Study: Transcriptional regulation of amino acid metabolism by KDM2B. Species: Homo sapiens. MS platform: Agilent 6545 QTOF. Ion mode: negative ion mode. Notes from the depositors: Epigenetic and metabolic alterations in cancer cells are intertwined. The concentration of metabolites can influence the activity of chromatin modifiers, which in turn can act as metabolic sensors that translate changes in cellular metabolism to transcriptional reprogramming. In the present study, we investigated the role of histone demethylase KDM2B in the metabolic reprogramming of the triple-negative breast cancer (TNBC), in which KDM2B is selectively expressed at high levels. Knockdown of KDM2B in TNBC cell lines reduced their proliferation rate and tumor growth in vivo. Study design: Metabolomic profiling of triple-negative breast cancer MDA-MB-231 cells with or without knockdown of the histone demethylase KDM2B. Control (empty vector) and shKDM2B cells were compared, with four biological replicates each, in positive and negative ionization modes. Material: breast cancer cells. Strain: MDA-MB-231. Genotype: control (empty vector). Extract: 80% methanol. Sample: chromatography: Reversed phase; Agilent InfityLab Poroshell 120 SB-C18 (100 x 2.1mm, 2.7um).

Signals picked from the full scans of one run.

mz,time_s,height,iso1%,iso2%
307.013,180,7.1e4,-,-
376.067,180,5.0e4,-,-
333.057,180,3.6e4,-,-
413.890,180,3.5e4,-,-
499.118,181,2.8e5,18,8
281.045,181,2.3e5,-,-
317.043,181,1.6e5,-,-
312.051,181,1.5e5,-,-
347.032,181,1.4e5,9,-
363.047,181,9.0e4,-,-
171.040,181,5.5e4,-,-
348.979,181,5.2e4,-,-
686.098,181,4.4e4,22,-
460.115,181,4.1e4,-,-
127.000,181,3.7e4,-,-
187.108,182,7.0e4,-,-
464.078,182,5.9e4,-,-
306.027,183,2.1e5,-,-
356.870,183,1.6e5,10,14
218.030,183,1.5e5,-,-
160.061,183,1.4e5,-,-
296.025,183,1.3e5,-,-
291.958,183,1.2e5,-,-
255.029,183,1.1e5,-,-
407.057,183,9.4e4,15,-
281.929,183,6.5e4,-,-
240.018,183,6.2e4,-,-
251.989,183,5.9e4,-,-
489.130,183,5.3e4,24,-
449.105,183,4.9e4,-,-
320.893,183,4.8e4,-,-
298.058,183,3.8e4,-,-
241.010,183,3.5e4,18,-
295.028,183,3.4e4,-,-
158.045,183,2.8e5,-,-
228.010,183,2.2e5,9,34
290.010,183,2.0e5,-,-
208.027,183,1.1e5,-,-
276.035,183,8.2e4,-,-
222.007,183,5.8e4,-,-
